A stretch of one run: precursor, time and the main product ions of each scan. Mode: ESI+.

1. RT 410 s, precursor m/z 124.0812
{"x": [124.0865, 124.1043, 124.0582, 124.0392], "intensity": [100, 35, 21, 19]}

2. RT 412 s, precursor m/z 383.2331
{"x": [107.0702, 187.0251, 303.2924, 308.1919, 362.7248, 144.0748, 217.1931, 270.1257, 188.0281, 141.1625, 174.0825, 359.2574, 189.0466, 108.0714, 271.1804, 206.0376, 197.2341, 345.2631, 155.1825, 367.2565, 363.3097, 301.8106], "intensity": [100, 32, 19, 15, 11, 10, 10, 10, 9, 8, 8, 7, 7, 7, 7, 7, 6, 6, 5, 4, 4, 3]}

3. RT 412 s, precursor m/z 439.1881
{"x": [421.1916, 359.2432, 315.2219, 361.2657, 299.2626, 267.1788, 287.2420, 303.8298, 423.1956, 297.2158, 320.2051, 254.1609, 421.4216, 228.1989, 417.3075, 425.6960, 359.2923, 151.1003, 437.3420, 378.2584, 169.1169, 283.1680], "intensity": [100, 49, 42, 26, 23, 23, 22, 22, 21, 21, 20, 18, 17, 16, 16, 16, 15, 15, 15, 14, 14, 14]}

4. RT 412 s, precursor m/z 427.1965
{"x": [324.3238, 343.2256, 323.3579, 254.0736, 425.2839, 345.2294, 218.1614, 393.2445, 253.1464, 315.1790, 397.8266, 413.1257, 223.0616, 367.2647, 397.2646, 411.2698, 256.1620, 274.0732, 347.2435, 298.0709], "intensity": [100, 85, 81, 73, 71, 63, 54, 46, 45, 45, 44, 42, 39, 38, 38, 35, 30, 18, 16, 14]}

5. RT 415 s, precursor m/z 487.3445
{"x": [306.8591, 177.1654, 185.1257, 291.1446, 330.8527, 427.2030, 428.8406, 117.0683, 485.3458, 251.0784, 265.1702, 377.2178, 485.4023, 484.9899, 273.1406, 386.8735, 369.1517, 399.0488, 453.3530, 464.2791, 183.1490, 191.1760], "intensity": [100, 79, 79, 78, 75, 75, 73, 72, 64, 64, 60, 59, 57, 56, 53, 52, 52, 52, 49, 48, 47, 47]}

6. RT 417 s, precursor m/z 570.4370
{"x": [553.4294, 133.0854, 554.4306, 371.2299, 263.0791, 509.4005, 204.1450, 159.1214, 221.1436, 427.2375, 235.0462, 372.8491, 547.2762, 552.4602, 201.1278, 555.4166, 515.0948, 241.2211, 194.9064, 331.3813, 540.5054, 554.4871], "intensity": [100, 48, 29, 25, 16, 14, 14, 13, 13, 12, 11, 11, 11, 11, 11, 11, 11, 11, 10, 10, 10, 10]}

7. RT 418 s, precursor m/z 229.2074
{"x": [89.0605, 103.0741, 97.1005, 123.1197, 121.1010, 111.1170, 117.1065, 117.0879, 111.0774, 81.0689, 95.0997, 101.0553, 95.0843, 153.1237], "intensity": [100, 98, 70, 57, 54, 52, 50, 49, 45, 44, 44, 43, 34, 30]}

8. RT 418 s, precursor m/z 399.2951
{"x": [296.2907, 327.1905, 380.3093, 377.1653, 341.2388, 157.0976, 311.2930, 279.0682, 367.6987, 97.0994, 203.1409, 290.7847, 253.8689, 328.7689], "intensity": [100, 99, 54, 54, 51, 49, 49, 44, 44, 35, 29, 14, 13, 12]}

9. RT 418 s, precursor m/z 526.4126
{"x": [509.4062, 510.4077, 133.0862, 177.1085, 327.2011, 89.0577, 471.2372, 283.1728, 273.1827, 315.2867, 524.3750, 466.2243, 306.3488, 310.9208, 407.2201, 464.3316, 99.0777, 315.9963, 465.4228, 366.2708, 472.2345, 465.2195], "intensity": [100, 30, 19, 17, 13, 13, 8, 7, 7, 7, 7, 6, 6, 6, 6, 5, 5, 5, 5, 5, 5, 5]}

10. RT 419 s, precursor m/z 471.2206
{"x": [161.1168, 243.1223, 469.3281, 435.2690, 230.0848, 356.7008, 137.0986, 391.2802, 95.0859, 226.1102, 451.2605, 388.2958, 435.3091, 354.8598, 224.0471, 456.0861, 371.3150, 468.8421, 466.0028], "intensity": [100, 80, 76, 68, 66, 61, 56, 56, 54, 48, 47, 42, 40, 38, 37, 37, 30, 28, 23]}

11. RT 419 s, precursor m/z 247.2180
{"x": [229.2155, 230.2176, 124.0866, 221.1440, 194.1258, 203.1354, 212.1502, 159.1343, 187.1482, 97.0985, 87.0459, 99.9850, 90.0622, 123.1145, 240.2285, 103.0724, 95.0209, 231.8953], "intensity": [100, 23, 19, 14, 12, 11, 11, 11, 10, 10, 10, 10, 9, 9, 7, 6, 4, 3]}

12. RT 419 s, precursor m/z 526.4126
{"x": [509.4007, 465.2127, 133.0825, 471.2242, 483.2211, 510.3930, 316.2900, 440.9997, 328.2062, 510.4204, 444.2349, 501.1937, 229.2123, 225.1684, 271.2645, 511.4029, 183.0651, 274.1744, 403.2704, 227.1302, 223.1623, 315.2921], "intensity": [100, 18, 18, 14, 13, 13, 11, 10, 10, 10, 9, 9, 9, 9, 8, 8, 8, 8, 8, 8, 8, 8]}

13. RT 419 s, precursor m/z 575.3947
{"x": [397.3438, 573.3896, 89.0616, 381.8608, 311.2892, 233.0424, 375.2115, 568.2852, 123.0423, 572.3184, 221.1394, 312.2982, 511.2525, 245.1856, 543.4336, 410.2896, 461.1456, 521.3441, 314.1682, 310.7993, 318.9927, 200.9642], "intensity": [100, 88, 83, 77, 76, 75, 73, 71, 68, 65, 62, 61, 61, 59, 50, 49, 47, 44, 43, 41, 41, 40]}

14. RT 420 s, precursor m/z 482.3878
{"x": [465.3770, 465.2191, 466.3778, 403.2852, 177.1110, 271.2698, 166.0895, 181.0022, 221.1477, 283.1769, 289.2030, 465.1249, 374.1000, 271.1903, 404.7769, 324.1527, 107.0875, 315.2386, 440.2076, 175.1384, 353.3143, 253.1948], "intensity": [100, 67, 38, 26, 21, 18, 18, 17, 16, 15, 15, 15, 14, 14, 13, 13, 12, 12, 11, 11, 11, 11]}

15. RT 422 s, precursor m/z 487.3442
{"x": [485.1162, 391.3392, 392.3392, 408.3726, 197.0136, 135.1172, 257.1542, 310.9131, 340.2755, 238.8838, 200.1199, 140.9478, 252.9557, 303.1422, 471.3935, 467.3635, 283.2695, 470.2697, 249.9430, 133.0885, 339.2446, 370.7888], "intensity": [100, 73, 66, 35, 30, 29, 28, 28, 27, 26, 26, 25, 25, 24, 24, 23, 23, 22, 22, 21, 19, 18]}

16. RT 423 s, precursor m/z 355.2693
{"x": [263.2378, 245.2229, 353.2825, 332.3083, 288.9211, 264.2334, 91.0541, 308.9077, 283.0976, 339.8843, 246.8512, 161.1409, 248.1544, 255.1728, 261.2178, 337.2617, 138.9684, 194.8034], "intensity": [100, 45, 43, 41, 31, 30, 30, 30, 29, 28, 28, 21, 20, 20, 18, 8, 6, 3]}

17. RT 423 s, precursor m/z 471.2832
{"x": [391.3419, 392.3440, 195.1196, 393.3404, 469.3530, 468.4512, 127.1480, 89.0686, 259.1237, 198.1875, 133.0855, 439.2807, 460.4713, 177.1098, 107.0740, 467.8429, 347.3149, 469.2849, 319.1673, 465.2311], "intensity": [100, 30, 7, 5, 5, 5, 4, 4, 4, 4, 4, 4, 3, 3, 3, 3, 3, 2, 2, 2]}

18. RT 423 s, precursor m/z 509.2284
{"x": [403.2692, 315.2165, 269.1789, 253.1854, 307.2119, 233.0687, 430.3027, 372.3400, 506.3257, 241.1414, 448.2897, 273.2007, 392.3343, 334.2030, 341.3778, 251.1680, 309.2778, 157.0979, 342.9324, 322.1186, 269.2127, 271.1867], "intensity": [100, 48, 38, 34, 29, 27, 26, 25, 22, 21, 21, 20, 19, 19, 18, 17, 17, 17, 16, 16, 16, 16]}

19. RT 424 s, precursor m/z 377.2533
{"x": [287.0827, 273.3244, 238.1437, 332.8989, 267.1286, 312.1863, 330.9397, 360.3115, 89.0575, 209.0930, 245.0809], "intensity": [100, 76, 69, 66, 63, 57, 52, 51, 45, 39, 11]}

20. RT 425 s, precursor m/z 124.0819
{"x": [124.0863, 123.0883, 124.0389], "intensity": [100, 21, 12]}

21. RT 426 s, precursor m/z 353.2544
{"x": [344.0259, 328.1663, 334.8858, 185.1366, 245.0727, 113.0232, 305.2410, 329.1572, 255.1249, 263.2289, 265.0942, 334.2974, 331.1516, 331.3001, 329.1327, 177.1369, 323.8815, 202.1208, 314.1800], "intensity": [100, 89, 87, 86, 83, 80, 74, 66, 63, 63, 60, 60, 59, 55, 53, 45, 34, 25, 20]}

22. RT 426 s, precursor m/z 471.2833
{"x": [391.3448, 392.3484, 195.1173, 177.1144, 365.2848, 469.4412, 89.0624, 173.1528, 393.8493, 379.1589, 299.1927, 354.2464, 275.1529, 317.9680, 281.1163, 391.2305, 437.2420, 354.2910, 312.2872, 469.3326, 469.2888, 428.0232], "intensity": [100, 25, 16, 10, 10, 9, 9, 8, 8, 7, 7, 7, 7, 7, 7, 7, 6, 6, 6, 6, 6, 5]}

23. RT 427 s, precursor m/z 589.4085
{"x": [323.4008, 471.7149, 533.2172, 311.1928, 232.1274, 435.6548, 440.1635, 247.1611, 550.5042, 131.0689, 546.2435, 337.8093, 437.2879, 199.0909, 475.3448, 353.8772, 385.2428, 581.3149, 337.1023, 216.0623, 549.4191, 203.1782], "intensity": [100, 94, 94, 93, 92, 81, 80, 78, 78, 76, 75, 73, 71, 70, 68, 66, 66, 66, 65, 62, 61, 59]}

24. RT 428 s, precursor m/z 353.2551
{"x": [329.1989, 233.0422, 177.1637, 311.1909, 320.8532, 203.0216, 294.1978, 219.0655, 330.1974, 327.1558, 351.1959, 329.1279, 331.3159, 293.1738, 329.1700, 96.0872, 273.1442, 153.0133, 313.1472, 333.0604], "intensity": [100, 82, 81, 81, 75, 73, 71, 64, 64, 63, 59, 54, 52, 50, 49, 44, 39, 34, 28, 20]}

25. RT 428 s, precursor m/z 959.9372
{"x": [248.1563, 425.7970, 633.4360, 674.7374, 255.2427, 957.5243, 759.4531, 177.1072, 357.1479, 705.2050, 552.2354, 328.2062, 892.2371, 456.7748, 559.2900, 293.1739, 943.8063, 213.1316, 553.2578, 615.3601, 533.2970, 842.6230], "intensity": [100, 79, 77, 77, 74, 71, 70, 67, 66, 63, 62, 61, 60, 59, 59, 58, 58, 58, 58, 58, 57, 57]}

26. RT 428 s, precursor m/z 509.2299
{"x": [507.3333, 359.2396, 134.0867, 333.2216, 403.2516, 383.0996, 245.0508, 288.1855, 308.2111, 382.1320, 315.2146, 257.1254, 319.9342, 436.7654, 443.2655, 446.5399, 256.8884, 385.1198, 393.9815, 185.1466, 457.3741, 475.3598], "intensity": [100, 97, 76, 69, 66, 62, 60, 59, 59, 59, 55, 54, 54, 54, 54, 50, 48, 48, 48, 44, 44, 44]}

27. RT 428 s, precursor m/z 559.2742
{"x": [439.3355, 283.2621, 311.2935, 102.0648, 432.8843, 195.0657, 303.2303, 312.3057, 556.2912, 89.0589, 435.8019, 557.3998, 300.8715, 398.8787, 212.9785, 341.1290, 556.5240, 500.7675, 266.1566, 284.2745, 291.1849, 305.2422], "intensity": [100, 49, 34, 32, 28, 26, 25, 25, 22, 21, 21, 20, 18, 18, 17, 17, 17, 17, 16, 16, 15, 14]}

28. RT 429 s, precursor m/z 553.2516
{"x": [473.3257, 297.2069, 271.1939, 271.2119, 430.3030, 385.2672, 342.8219, 404.2722, 474.3197, 251.0966, 529.9897, 480.9734, 277.1073, 131.0711, 481.3997, 393.8200, 447.2955, 253.1800, 342.2505, 251.1355, 341.2330, 470.3765], "intensity": [100, 59, 52, 41, 40, 37, 32, 31, 31, 30, 30, 29, 28, 26, 26, 25, 25, 25, 25, 24, 24, 23]}

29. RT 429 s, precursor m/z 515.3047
{"x": [435.3689, 255.2265, 239.1515, 436.3697, 205.1532, 221.0737, 240.1653, 513.3427, 507.4908, 404.2043, 219.9786, 468.8439, 396.9761, 218.0847, 248.2226, 262.1261, 512.2822, 262.0865, 497.3214, 513.3837, 386.2264, 283.2686], "intensity": [100, 27, 21, 16, 14, 14, 14, 13, 12, 12, 11, 11, 10, 10, 10, 10, 10, 9, 8, 8, 8, 8]}

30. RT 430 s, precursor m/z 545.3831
{"x": [311.1912, 329.2008, 347.2182, 312.1895, 293.1811, 330.2074, 483.3451, 543.4105, 513.3528, 311.2746, 177.1149, 325.1722, 542.3895, 249.1484, 311.3622, 167.1040, 387.2353, 115.9571, 447.2923, 189.1585, 175.1267, 294.1862], "intensity": [100, 56, 24, 17, 16, 15, 14, 13, 11, 11, 10, 9, 9, 9, 9, 9, 9, 9, 9, 8, 8, 8]}

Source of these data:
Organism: Homo sapiens
MS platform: maXis
Extract: ethanol-water 1:1
Clinical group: healthy
Method: C18 reverse phase, ESI positive, maXis
Material: facial skin swab
Dataset: Shiseido skin samples
Keywords: skin, beauty products
